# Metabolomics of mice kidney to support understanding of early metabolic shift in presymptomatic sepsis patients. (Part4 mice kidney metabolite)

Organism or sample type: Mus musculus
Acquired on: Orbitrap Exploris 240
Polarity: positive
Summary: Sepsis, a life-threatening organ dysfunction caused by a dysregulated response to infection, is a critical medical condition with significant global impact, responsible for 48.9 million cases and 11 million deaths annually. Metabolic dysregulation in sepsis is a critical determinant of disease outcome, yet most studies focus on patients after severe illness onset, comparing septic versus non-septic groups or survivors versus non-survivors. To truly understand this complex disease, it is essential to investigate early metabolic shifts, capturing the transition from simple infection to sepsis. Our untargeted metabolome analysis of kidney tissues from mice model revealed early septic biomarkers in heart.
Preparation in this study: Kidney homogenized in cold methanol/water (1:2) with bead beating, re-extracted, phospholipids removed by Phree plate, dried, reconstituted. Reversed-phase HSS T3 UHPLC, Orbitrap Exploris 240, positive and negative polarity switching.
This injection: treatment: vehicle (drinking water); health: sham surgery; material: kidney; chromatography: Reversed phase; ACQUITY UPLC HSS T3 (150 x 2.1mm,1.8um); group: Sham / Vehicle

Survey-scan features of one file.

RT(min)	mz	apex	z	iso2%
6.93	656.860	8.2e5	-	-
6.93	753.907	8.0e5	-	-
6.93	875.475	6.2e5	-	-
6.93	374.229	5.8e5	-	-
6.93	488.250	4.6e5	-	-
6.93	498.804	4.5e5	-	-
6.93	934.463	3.3e5	-	-
6.94	831.794	1.9e6	-	-
6.94	740.412	1.6e6	3	-
6.94	624.821	1.2e6	2	-
6.94	625.073	1.0e6	-	-
6.94	276.181	1.0e6	-	-
6.94	833.093	8.4e5	-	-
6.94	857.038	7.7e5	-	-
6.94	633.308	7.2e5	-	-
6.94	537.291	7.2e5	-	-
6.94	832.462	6.9e5	-	-
6.94	225.110	6.6e5	-	-
6.94	812.425	5.8e5	-	-
6.94	714.366	5.8e5	-	-
6.94	751.393	5.7e5	-	-
6.94	856.636	5.3e5	-	-
6.94	360.213	4.2e5	-	-
6.94	167.107	3.5e5	-	-
6.94	88.076	3.3e5	-	-
6.96	435.260	1.5e6	-	-
6.96	770.924	1.1e6	-	-
6.96	734.910	1.1e6	2	-
6.96	73.652	9.9e5	-	-
6.96	819.427	8.9e5	1	-
6.96	734.658	7.8e5	2	-
6.96	73.707	7.4e5	-	-
6.96	819.226	7.0e5	-	-
6.96	841.433	5.9e5	-	-
6.96	723.074	5.5e5	-	-
6.97	545.817	2.1e6	2	-
6.97	933.465	9.2e5	-	-
6.97	789.426	7.6e5	3	-
6.97	877.980	6.9e5	2	-
6.97	829.897	6.2e5	2	-
6.97	702.394	6.1e5	-	-
6.97	841.220	4.3e5	-	-
6.97	728.779	2.8e5	-	-
6.98	719.426	2.7e6	2	-
6.98	437.274	2.4e6	-	-
6.98	933.346	1.1e6	-	-
6.98	771.157	9.8e5	-	-
6.98	435.207	8.1e5	-	-
6.98	589.983	7.8e5	3	-
6.98	380.218	7.4e5	-	-
6.98	933.581	5.8e5	-	-
6.98	934.517	5.2e5	-	-
6.98	745.400	5.0e5	-	-
6.98	933.168	4.9e5	-	-
6.98	755.090	4.9e5	-	-
6.98	673.580	4.7e5	-	-
6.98	867.466	4.3e5	-	-
6.98	717.390	3.9e5	-	-
6.98	869.474	3.2e5	-	-
6.99	886.251	1.3e6	-	-
6.99	886.050	1.0e6	-	-
6.99	738.543	8.7e5	3	-
6.99	738.711	8.7e5	3	-
6.99	346.234	8.5e5	-	-
6.99	770.862	6.5e5	-	-
6.99	700.375	6.4e5	-	-
6.99	730.418	5.6e5	-	-
6.99	871.459	5.1e5	-	-
6.99	401.262	5.0e5	-	-
6.99	933.230	4.5e5	-	-
6.99	408.250	3.7e5	-	-
6.99	610.304	3.3e5	-	-
7.00	763.326	2.7e6	-	-
7.00	763.250	2.4e6	-	-
7.00	763.401	2.4e6	-	-
7.00	174.112	2.2e6	-	-
7.00	826.769	2.0e6	3	-
7.00	826.687	1.9e6	3	-
7.00	76.039	1.9e6	-	-
7.00	763.479	1.8e6	-	-
7.00	196.094	1.7e6	-	-
7.00	763.173	1.7e6	-	-
7.00	901.928	1.5e6	-	-
7.00	763.557	1.4e6	-	-
7.00	213.160	1.4e6	-	-
7.00	827.185	1.3e6	-	-
7.00	902.019	1.2e6	-	-
7.00	901.839	1.2e6	-	-
7.00	886.451	1.1e6	-	-
7.00	902.110	1.0e6	-	-
7.00	709.017	1.0e6	-	-
7.00	320.207	9.9e5	-	-
7.00	708.946	9.8e5	-	-
7.00	745.909	8.4e5	-	-
7.00	763.633	8.0e5	-	-
7.00	624.366	7.2e5	-	-
7.00	708.732	7.1e5	-	-
7.00	827.269	7.1e5	-	-
7.00	708.874	6.7e5	-	-
7.00	618.599	5.9e5	-	-
7.00	709.162	5.1e5	-	-
7.00	650.594	3.5e5	-	-
7.00	661.878	3.3e5	-	-
7.00	843.448	3.3e5	-	-
7.00	712.724	3.3e5	-	-
7.00	650.393	3.1e5	-	-
7.01	760.823	2.3e6	-	-
7.01	761.023	1.9e6	-	-
7.01	950.526	8.4e5	2	-
7.01	760.424	8.2e5	-	-
7.01	901.747	7.9e5	-	-
7.01	763.095	7.2e5	-	-
7.01	902.292	7.1e5	-	-
7.01	708.803	6.9e5	-	-
7.01	824.130	6.6e5	-	-
7.01	761.426	6.5e5	-	-
7.01	709.090	5.5e5	-	-
7.01	746.412	3.3e5	-	-
7.02	772.383	2.6e6	2	-
7.02	783.685	2.6e6	2	-
7.02	760.622	2.2e6	-	-
7.02	585.373	2.2e6	-	-
7.02	391.201	1.7e6	-	-
7.02	659.837	1.4e6	2	-
7.02	318.181	1.3e6	-	-
7.02	627.551	1.2e6	-	-
7.02	626.949	9.6e5	-	-
7.02	950.777	8.8e5	-	-
7.02	423.275	7.6e5	-	-
7.02	113.060	6.4e5	-	-
7.02	417.271	5.1e5	-	-
7.02	780.425	4.7e5	-	-
7.02	844.798	4.1e5	3	-
7.02	724.544	4.1e5	-	-
7.02	598.364	4.0e5	-	-
7.02	522.625	3.5e5	3	-
7.03	627.150	1.8e6	-	-
7.03	627.350	1.8e6	-	-
7.03	625.896	1.7e6	2	-
7.03	783.435	1.5e6	2	-
7.03	736.866	1.2e6	2	-
7.03	823.936	8.1e5	2	-
7.03	753.655	7.2e5	-	-
7.03	786.427	6.4e5	-	-
7.03	627.751	5.9e5	-	-
7.03	753.405	5.7e5	2	-
7.03	317.125	5.6e5	-	-
7.03	522.793	4.3e5	-	-
7.04	787.440	1.9e6	-	-
7.04	662.824	1.7e6	2	-
7.04	376.225	1.6e6	1	-
7.04	787.190	1.6e6	2	-
7.04	629.953	1.6e6	-	-
7.04	364.223	1.4e6	-	-
7.04	636.091	1.3e6	-	-
7.04	630.153	9.9e5	-	-
7.04	786.940	9.3e5	1	-
7.04	630.354	9.3e5	-	-
7.04	749.646	8.9e5	-	-
7.04	629.752	8.5e5	-	-
7.04	635.840	7.6e5	2	-
7.04	808.227	7.4e5	-	-
7.04	808.980	7.0e5	-	-
7.04	673.022	6.9e5	-	-
7.04	646.983	6.8e5	-	-
7.04	398.209	5.8e5	-	-
7.04	749.395	5.5e5	2	-
7.04	784.798	4.7e5	-	-
7.04	441.308	4.0e5	-	-
7.04	797.411	3.5e5	-	-
7.04	830.437	3.3e5	-	-
7.05	968.019	2.8e6	-	-
7.05	967.016	2.7e6	-	-
7.05	774.616	1.9e6	-	-
7.05	773.815	1.7e6	-	-
7.05	203.121	9.7e5	-	-
7.05	645.348	9.4e5	-	-
7.05	645.516	8.5e5	-	-
7.05	800.396	8.0e5	1	-
7.05	847.456	5.2e5	-	-
7.05	183.102	2.6e5	-	-
7.06	741.411	2.0e6	-	-
7.06	741.662	1.3e6	-	-
7.06	617.328	6.4e5	-	-
7.06	953.010	5.2e5	2	-
7.06	648.367	2.8e5	-	-
7.08	311.143	2.3e6	-	-
7.08	864.877	2.0e6	1	-
7.08	683.215	1.6e6	-	-
7.08	819.656	1.5e6	-	-
7.08	819.456	1.5e6	-	-
7.08	618.344	1.3e6	-	-
7.08	819.856	1.1e6	-	-
7.08	683.048	1.1e6	3	-
7.08	602.958	9.1e5	-	-
7.08	325.222	7.8e5	-	-
7.08	820.057	7.3e5	-	-
7.09	721.032	2.2e6	3	-
7.09	769.061	2.0e6	-	-
7.09	443.323	1.9e6	-	-
7.09	903.430	1.3e6	2	-
7.09	705.224	1.2e6	-	-
7.09	856.118	1.1e6	3	-
7.09	683.894	1.1e6	-	-
7.09	696.701	1.1e6	3	-
7.09	730.054	6.8e5	-	-
7.09	723.400	6.8e5	-	-
7.09	819.254	6.6e5	-	-
7.09	771.062	6.0e5	-	-
7.09	705.142	5.6e5	-	-
7.09	676.002	5.5e5	-	-
7.09	781.942	5.3e5	3	-
7.09	705.391	5.3e5	-	-
7.09	876.461	3.5e5	-	-
7.10	551.959	2.4e6	3	-
7.10	846.167	2.3e6	-	-
7.10	769.335	2.3e6	-	-
7.10	449.276	2.2e6	-	-
7.10	845.867	2.1e6	-	-
7.10	769.153	2.1e6	-	-
7.10	834.434	2.0e6	-	-
7.10	845.766	1.8e6	2	-
7.10	769.426	1.8e6	-	-
7.10	939.851	1.5e6	-	-
7.10	769.519	1.1e6	-	-
7.10	756.427	1.1e6	-	-
7.10	782.108	1.1e6	3	-
7.10	846.368	1.0e6	-	-
7.10	846.465	1.0e6	-	-
7.10	719.217	1.0e6	-	-
7.10	758.726	9.6e5	3	-
7.10	705.308	8.7e5	-	-
7.10	939.741	8.5e5	-	-
7.10	616.388	7.4e5	3	-
7.10	939.625	7.1e5	3	-
7.10	845.667	6.9e5	-	-
7.10	664.331	5.4e5	-	-
7.10	846.567	4.9e5	-	-
7.11	812.941	2.6e6	2	-
7.11	824.962	2.4e6	2	-
7.11	824.712	2.1e6	1	-
7.11	771.446	2.0e6	2	-
7.11	719.925	1.7e6	2	-
7.11	819.963	1.5e6	2	-
7.11	656.173	1.4e6	-	-
7.11	656.372	1.4e6	-	-
7.11	820.215	1.3e6	-	-
7.11	670.382	1.2e6	-	-
7.11	768.971	1.2e6	-	-
7.11	620.009	7.7e5	-	-
7.11	784.941	6.0e5	-	-
7.11	837.471	5.0e5	-	-
7.12	776.617	2.4e6	-	-
7.12	241.204	2.3e6	-	-
7.12	970.520	2.2e6	-	-
7.12	647.684	1.7e6	-	-
7.12	647.516	1.5e6	-	-
7.12	835.194	1.4e6	-	-
7.12	796.109	1.4e6	3	-
7.12	86.096	9.1e5	-	-
7.12	647.349	8.6e5	-	-
7.12	819.712	8.1e5	-	-
7.12	837.724	7.6e5	-	-
7.12	774.055	6.8e5	-	-
7.12	835.698	5.2e5	-	-
7.12	785.433	3.8e5	-	-
7.13	895.293	2.9e6	-	-
7.13	852.944	2.4e6	-	-
7.13	852.693	2.1e6	2	-
7.13	517.397	2.0e6	1	-
7.13	770.429	1.6e6	-	-
7.13	852.442	1.4e6	1	-
7.13	146.118	1.3e6	-	-
7.13	466.274	1.1e6	-	-
7.13	755.929	9.2e5	-	-
7.13	825.768	8.5e5	-	-
7.13	682.355	7.7e5	-	-
7.13	898.887	7.3e5	-	-
7.13	533.341	5.9e5	-	-
7.14	821.458	2.6e6	2	-
7.14	593.328	2.5e6	-	-
7.14	529.300	2.4e6	-	-
7.14	639.355	2.3e6	-	-
7.14	159.065	2.2e6	-	-
7.14	639.210	2.1e6	-	-
7.14	821.207	1.9e6	2	-
7.14	639.640	1.7e6	-	-
7.14	639.496	1.5e6	-	-
7.14	754.731	1.2e6	3	-
7.14	548.356	9.9e5	-	-
7.14	856.908	9.8e5	-	-
7.14	749.241	9.3e5	-	-
7.14	682.557	9.1e5	-	-
7.14	899.288	7.0e5	-	-
7.14	691.389	6.0e5	-	-
7.14	229.143	5.8e5	-	-
7.14	639.783	5.7e5	-	-
7.14	691.676	5.0e5	2	-
7.14	755.231	4.4e5	-	-
7.15	806.953	2.7e6	1	-
7.15	769.195	1.1e6	-	-
7.15	740.411	1.0e6	-	-
7.15	767.409	8.5e5	-	-
7.15	865.219	6.0e5	-	-
7.15	761.247	4.0e5	3	-
7.16	688.572	2.7e6	-	-
7.16	765.079	2.5e6	-	-
7.16	750.407	2.5e6	-	-
7.16	688.271	2.3e6	2	-
7.16	688.671	2.1e6	-	-
7.16	675.467	2.0e6	-	-
7.16	675.567	1.8e6	-	-
7.16	675.367	1.7e6	-	-
7.16	764.522	1.7e6	-	-
7.16	750.295	1.7e6	3	-
7.16	332.197	1.6e6	-	-
7.16	860.337	1.6e6	-	-
7.16	765.188	1.6e6	-	-
7.16	750.184	1.5e6	3	-
7.16	860.087	1.3e6	2	-
7.16	860.463	1.2e6	-	-
7.16	930.196	1.2e6	-	-
7.16	844.082	9.2e5	-	-
7.16	690.765	6.9e5	-	-
7.16	859.961	6.8e5	-	-
7.16	625.883	6.7e5	-	-
7.16	767.300	5.6e5	-	-
7.16	169.122	3.8e5	-	-
7.17	823.089	2.7e6	-	-
7.17	705.649	2.5e6	-	-
7.17	865.474	2.4e6	3	-
7.17	705.792	2.2e6	-	-
7.17	556.631	2.1e6	3	-
7.17	822.922	2.0e6	3	-
7.17	705.506	1.7e6	-	-
7.17	823.423	1.7e6	1	-
7.17	860.211	1.6e6	-	-
7.17	750.740	1.5e6	-	-
7.17	675.667	1.5e6	-	-
7.17	874.598	1.5e6	-	-
7.17	514.360	1.4e6	-	-
7.17	777.088	1.3e6	-	-
7.17	705.937	1.3e6	-	-
7.17	844.206	1.1e6	-	-
7.17	358.270	9.2e5	-	-
7.17	765.413	8.0e5	-	-
7.17	675.266	7.9e5	2	-
7.17	626.066	7.8e5	-	-
7.17	843.957	7.8e5	-	-
7.17	636.347	7.7e5	-	-
7.17	706.079	7.2e5	-	-
7.17	779.753	6.8e5	-	-
7.17	705.363	6.6e5	-	-
7.17	830.459	6.5e5	-	-
7.17	151.112	5.9e5	-	-
7.17	321.131	5.2e5	-	-
7.17	107.085	4.9e5	-	-
7.17	770.621	4.4e5	-	-
7.17	690.670	4.4e5	-	-
7.19	863.128	2.7e6	3	-
7.19	699.580	2.6e6	2	-
7.19	777.644	2.3e6	-	-
7.19	699.980	2.2e6	-	-
7.19	777.755	2.1e6	-	-
7.19	378.239	1.8e6	-	-
7.19	699.479	1.5e6	-	-
7.19	874.472	1.5e6	-	-
7.19	749.384	1.4e6	3	-
7.19	874.349	1.4e6	-	-
7.19	736.391	1.4e6	2	-
7.19	653.344	1.3e6	-	-
7.19	845.431	1.2e6	-	-
7.19	874.222	1.1e6	2	-
7.19	700.181	1.0e6	-	-
7.19	823.838	9.2e5	-	-
7.19	653.595	9.2e5	-	-
7.19	864.468	8.6e5	-	-
7.19	701.978	8.6e5	-	-
7.19	811.418	7.5e5	-	-
7.19	803.430	7.0e5	-	-
7.19	870.452	6.3e5	1	-
7.19	636.436	6.1e5	-	-
7.19	783.191	6.0e5	-	-
7.19	109.101	5.3e5	-	-
7.19	830.254	4.7e5	-	-
7.19	195.099	3.8e5	-	-
7.19	872.470	3.8e5	-	-
7.20	710.887	2.7e6	-	-
7.20	789.763	2.7e6	3	-
7.20	701.152	2.3e6	2	-
7.20	677.366	2.2e6	1	-
7.20	842.971	2.2e6	2	-
7.20	344.255	1.9e6	-	-
7.20	790.320	1.7e6	-	-
7.20	560.487	1.5e6	3	-
7.20	713.287	1.5e6	-	-
7.20	888.608	1.3e6	-	-
7.20	710.788	1.3e6	-	-
7.20	888.357	1.2e6	2	-
7.20	636.076	1.1e6	-	-
